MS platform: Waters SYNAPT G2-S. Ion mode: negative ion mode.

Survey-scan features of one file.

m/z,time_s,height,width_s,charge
514.283,391,8.3e6,5,1
1051.552,391,3.0e5,5,1
1029.570,391,4.1e4,4,1
1119.539,391,1.4e4,9,1
515.207,391,1.1e4,6,-
515.246,391,9.4e3,8,-
515.407,391,9.2e3,5,-
512.308,391,9.0e3,4,1
515.432,391,8.6e3,6,-
515.077,391,5.9e3,9,-
1187.526,391,5.6e3,10,1
644.240,391,5.4e3,11,1
515.470,391,5.2e3,8,-
515.162,392,1.3e4,6,3
515.546,392,4.9e3,5,-
648.241,397,1.3e4,9,1
716.228,397,9.0e3,11,-
253.050,399,2.3e4,4,1
313.119,399,4.8e3,4,-
498.288,400,6.4e4,4,1
566.275,400,5.8e3,4,1
512.267,401,2.0e6,5,1
580.254,401,9.9e4,10,1
1047.521,401,2.0e4,4,1
784.215,401,5.5e3,10,1
542.278,404,7.7e3,4,1
511.253,404,5.2e3,4,-
213.113,406,7.6e4,5,1
281.100,406,1.9e4,5,1
112.986,408,5.3e3,22,-
496.272,409,3.1e4,6,1
313.119,410,1.8e4,4,1
174.956,410,5.3e3,23,-
544.293,412,2.1e4,5,1
201.113,412,1.4e4,4,1
223.095,412,1.2e4,4,-
566.275,414,7.0e4,4,1
634.261,414,8.2e3,4,1
702.248,414,6.6e3,4,-
1019.562,414,6.4e3,3,-
498.288,415,1.0e6,5,1
1035.557,415,2.1e4,3,1
496.272,416,2.5e4,6,1
1051.552,418,3.3e5,5,1
1029.570,418,9.0e4,5,1
515.445,418,1.4e4,5,-
515.158,418,9.2e3,5,-
484.272,418,8.9e3,5,1
515.402,418,8.0e3,5,-
515.558,418,5.2e3,5,-
514.283,419,1.4e7,5,1
1119.539,419,1.5e4,6,1
582.270,420,1.5e5,8,1
650.256,420,2.1e4,9,1
1187.525,420,5.2e3,8,1
572.241,420,4.9e3,9,1
203.065,421,1.2e4,5,1
718.243,421,9.8e3,6,1
162.026,421,8.0e3,5,-
786.230,421,5.2e3,4,1
647.341,422,1.6e4,3,1
715.328,422,4.8e3,3,1
510.251,424,1.6e4,5,1
223.054,424,5.8e3,4,-
496.272,425,7.4e4,4,1
564.259,425,8.0e3,4,1
566.275,425,4.9e3,8,-
271.061,426,2.1e4,4,1
335.101,427,6.5e3,6,-
313.118,427,5.7e3,6,1
269.129,427,4.9e3,6,1
165.979,428,2.9e5,5,1
555.870,428,1.9e4,4,-
354.946,428,1.6e4,5,-
134.007,428,9.2e3,5,1
647.341,430,1.3e4,5,1
487.305,431,1.4e4,5,1
569.331,432,9.2e3,4,1
174.956,432,4.9e3,51,1
269.045,433,3.7e4,4,1
561.308,433,9.2e3,12,-
361.201,433,6.1e3,3,-
487.236,435,1.4e4,6,1
515.267,437,7.2e3,5,1
661.356,437,5.9e3,7,1
215.129,441,8.5e3,5,-
547.290,441,6.5e3,4,1
237.111,441,6.1e3,4,-
393.264,442,1.4e4,4,1
481.207,442,6.4e3,5,-
461.251,442,5.1e3,6,-
717.344,442,4.9e3,7,1
649.357,443,1.9e4,4,1
517.316,444,1.9e4,4,1
585.303,444,1.0e4,4,1
517.283,445,9.1e3,6,1
498.288,446,3.4e5,5,1
566.275,446,3.3e4,6,1
464.182,446,9.1e3,4,1
634.263,446,6.2e3,6,1
